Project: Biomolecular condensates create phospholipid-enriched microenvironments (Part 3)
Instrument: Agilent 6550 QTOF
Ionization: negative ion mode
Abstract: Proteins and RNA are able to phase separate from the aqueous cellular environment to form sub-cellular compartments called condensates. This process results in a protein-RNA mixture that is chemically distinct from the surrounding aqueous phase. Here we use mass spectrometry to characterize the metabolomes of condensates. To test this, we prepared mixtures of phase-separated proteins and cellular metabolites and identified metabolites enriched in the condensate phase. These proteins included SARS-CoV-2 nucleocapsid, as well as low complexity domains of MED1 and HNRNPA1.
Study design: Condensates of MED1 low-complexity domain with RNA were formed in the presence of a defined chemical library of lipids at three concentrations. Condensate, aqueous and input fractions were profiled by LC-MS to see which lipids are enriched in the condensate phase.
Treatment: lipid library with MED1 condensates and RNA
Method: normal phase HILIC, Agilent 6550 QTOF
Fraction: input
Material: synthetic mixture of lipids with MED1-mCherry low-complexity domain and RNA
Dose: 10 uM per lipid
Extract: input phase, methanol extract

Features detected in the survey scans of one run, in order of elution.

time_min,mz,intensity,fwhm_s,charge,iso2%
25.11,252.003,2.6e4,22,-,-
25.11,251.007,1.2e4,23,-,-
25.11,268.014,8.6e3,26,-,-
25.11,166.984,6.7e3,23,-,-
25.11,118.036,4.0e3,11,-,-
25.11,358.014,3.9e3,11,-,-
25.11,336.022,3.8e3,10,-,-
25.13,223.011,3.0e4,29,-,-
25.13,265.024,1.7e4,15,-,-
25.13,127.002,1.3e4,50,-,-
25.13,224.009,7.9e3,24,-,-
25.14,222.011,2.2e4,21,-,-
25.14,225.004,1.1e4,32,-,-
25.14,373.005,9.8e3,64,-,-
25.14,278.996,6.0e3,18,-,-
25.16,311.021,3.5e4,23,-,-
25.16,309.027,2.0e4,21,-,-
25.16,207.995,2.0e4,28,-,-
25.16,277.999,6.7e3,23,-,-
25.16,285.990,5.3e3,7,-,-
25.16,455.007,5.1e3,25,-,-
25.18,353.032,9.7e3,24,-,-
25.19,355.026,1.0e4,23,-,-
25.19,269.010,8.2e3,20,-,-
25.19,132.017,6.4e3,7,-,-
25.19,381.015,4.1e3,5,-,-
25.21,336.019,3.5e3,7,-,-
25.23,239.028,8.3e3,10,-,-
25.23,161.936,4.5e3,19,-,-
25.26,308.037,5.2e3,8,-,-
25.27,349.057,3.9e3,4,-,-
25.29,103.024,1.9e4,152,-,-
25.29,179.014,1.2e4,4,-,-
25.29,234.043,8.4e3,19,-,-
25.29,470.983,4.9e3,10,-,-
25.29,665.092,4.2e3,14,-,-
25.31,215.041,6.7e3,18,-,-
25.31,347.003,6.0e3,25,-,-
25.31,321.003,5.4e3,25,-,-
25.31,703.048,4.9e3,8,-,-
25.31,172.959,3.9e3,7,-,-
25.32,440.993,7.6e3,28,-,-
25.32,145.036,7.6e3,10,-,-
25.32,178.017,7.5e3,16,-,-
25.32,741.005,4.2e3,13,-,-
25.34,436.979,1.6e4,18,1,46
25.34,816.917,3.5e3,5,-,-
25.36,419.028,9.3e3,17,-,-
25.36,145.049,5.5e3,8,-,-
25.36,420.029,4.4e3,27,-,-
25.36,463.015,3.7e3,8,-,-
25.37,404.952,2.4e4,7,-,-
25.37,142.976,1.7e4,4,-,-
25.37,352.945,1.5e4,4,-,-
25.37,381.012,1.4e4,7,-,-
25.37,502.929,9.0e3,5,-,-
25.37,207.139,7.7e3,48,-,-
25.37,486.958,6.4e3,11,-,-
25.37,434.949,6.3e3,8,-,-
25.37,711.054,4.2e3,6,-,-
25.37,523.001,3.6e3,6,-,-
25.39,42.002,2.0e4,182,-,-
25.39,164.041,1.5e4,108,-,-
25.39,388.980,1.1e4,22,-,-
25.39,697.041,1.0e4,9,-,-
25.39,238.996,9.4e3,18,-,-
25.39,734.997,5.4e3,5,-,-
25.39,328.052,4.3e3,6,-,-
25.41,162.043,1.1e4,87,-,-
25.41,117.056,1.0e4,81,-,-
25.41,201.021,8.4e3,30,-,-
25.41,719.023,7.4e3,12,-,-
25.41,345.052,6.1e3,5,-,-
25.41,213.029,3.9e3,11,-,-
25.42,351.021,2.8e4,47,-,-
25.42,163.040,1.8e4,152,-,-
25.42,331.041,1.8e4,106,-,-
25.42,659.083,1.6e4,17,-,-
25.42,237.056,1.4e4,17,-,-
25.42,681.067,1.1e4,10,-,-
25.42,673.099,8.0e3,10,-,-
25.42,187.097,5.8e3,19,-,-
25.42,107.018,5.3e3,17,-,-
25.44,237.038,2.6e4,24,-,-
25.44,358.997,1.2e4,46,-,-
25.44,635.144,1.1e4,31,-,-
25.44,365.033,8.0e3,17,-,-
25.44,101.004,8.0e3,22,-,-
25.44,319.063,6.1e3,8,-,-
25.44,951.173,5.6e3,14,-,-
25.44,135.046,4.7e3,5,-,-
25.46,158.940,1.4e4,154,-,-
25.46,973.151,9.3e3,52,-,-
25.46,139.001,6.3e3,13,-,-
25.46,268.012,6.1e3,12,-,-
25.46,352.030,5.9e3,14,-,-
25.46,159.006,5.7e3,6,-,-
25.46,207.046,5.5e3,11,-,-
25.47,665.093,1.1e4,26,-,-
25.47,383.022,5.5e3,8,-,-
25.49,172.987,6.5e3,21,-,-
25.51,622.132,9.9e3,52,-,-
25.51,657.126,8.7e3,24,-,-
25.51,325.201,7.1e3,44,-,-
25.52,280.044,1.0e4,53,-,-
25.52,674.040,6.5e3,19,-,-
25.54,643.111,2.5e4,78,1,-
25.54,288.034,1.3e4,124,-,-
25.54,430.093,6.2e3,6,-,-
25.56,102.006,5.8e3,13,-,-
25.57,353.030,1.1e4,71,-,-
25.57,338.019,5.3e3,10,-,-
25.59,289.029,1.2e4,32,-,-
25.59,419.029,6.9e3,9,-,-
25.61,157.089,1.1e4,64,-,-
25.62,204.992,7.7e3,42,-,-
25.62,981.018,6.2e3,49,-,-
25.66,350.052,1.9e4,149,-,-
25.66,205.013,8.0e3,16,-,-
25.67,172.029,8.6e3,53,-,-
25.67,209.026,7.9e3,24,-,-
25.69,153.009,1.1e4,33,-,-
25.69,268.013,6.9e3,7,-,-
25.69,289.258,6.6e3,7,-,-
25.70,287.032,1.1e4,40,-,-
25.70,312.020,7.3e3,26,-,-
25.70,426.984,7.1e3,57,-,-
25.72,303.054,1.7e4,138,-,-
25.72,357.032,8.2e3,20,-,-
25.72,299.005,7.0e3,23,-,-
25.74,322.006,7.6e3,33,-,-
25.74,321.006,7.3e3,30,-,-
25.75,332.040,1.4e4,93,-,-
25.75,231.049,1.2e4,28,-,-
25.75,196.986,6.8e3,33,-,-
25.77,215.040,1.0e4,26,-,-
25.79,957.182,1.7e4,101,-,-
25.80,349.056,2.0e4,156,-,-
25.80,131.945,6.9e3,30,-,-
25.82,289.264,7.4e3,7,-,-
25.82,278.000,6.6e3,30,-,-
25.84,320.060,7.1e3,31,-,-
25.84,958.185,6.9e3,30,-,-
25.85,323.004,9.1e3,61,-,-
25.85,419.029,7.5e3,9,-,-
25.87,113.989,1.3e4,100,-,-
25.89,354.031,1.5e4,149,-,-
25.89,251.010,8.7e3,46,-,-
25.89,936.204,7.5e3,30,-,-
25.90,132.014,1.0e4,33,-,-
25.90,290.035,1.0e4,23,-,-
25.90,357.029,8.2e3,18,-,-
25.90,268.012,7.2e3,7,-,-
25.92,165.019,9.4e3,11,-,-
25.94,179.009,1.0e4,12,-,-
25.94,34.968,9.3e3,52,-,-
25.94,164.987,7.2e3,10,-,-
25.95,348.057,1.0e4,50,-,-
25.95,665.093,6.6e3,4,-,-
25.97,279.031,2.2e4,44,-,-
25.97,297.006,1.8e4,205,-,-
25.97,333.035,1.0e4,65,-,-
25.97,299.005,7.3e3,9,-,-
26.00,185.082,9.2e3,53,-,-
26.00,197.022,8.5e3,46,-,-
26.00,196.027,8.1e3,39,-,-
26.00,651.104,7.1e3,35,-,-
26.00,280.989,6.8e3,41,-,-
26.02,222.019,9.9e3,57,-,-
26.02,419.027,7.3e3,10,-,-
26.04,129.092,1.5e4,142,-,-
26.04,641.152,1.3e4,89,-,-
26.04,161.936,9.2e3,56,-,-
26.04,201.022,8.1e3,13,-,-
26.05,171.102,1.6e4,183,-,-
26.05,146.012,1.3e4,105,-,-
26.05,339.017,1.2e4,93,-,-
26.05,430.093,8.9e3,28,-,-
26.07,143.072,1.0e4,67,-,-
26.07,936.204,7.6e3,8,-,-
26.09,115.077,1.2e4,76,-,-
26.09,366.014,9.0e3,44,-,-
26.09,357.034,8.3e3,4,-,-
26.10,296.009,2.0e4,200,-,-
26.10,171.069,1.1e4,59,-,-
26.10,207.139,7.4e3,6,-,-
26.12,237.039,2.7e4,124,-,-
26.12,153.002,1.0e4,15,-,-
26.12,343.004,9.4e3,61,-,-
26.12,269.003,9.2e3,46,-,-
26.14,139.998,1.1e4,76,-,-
26.14,355.022,1.0e4,13,-,-
26.15,153.015,8.8e3,15,-,-
26.17,147.030,1.2e4,96,-,-
26.17,373.006,7.2e3,7,-,-
26.18,279.032,2.1e4,4,-,-
26.18,367.008,8.3e3,7,-,-
26.20,649.118,1.2e4,61,-,-
26.20,289.029,1.2e4,52,-,-
26.20,620.172,8.1e3,47,-,-
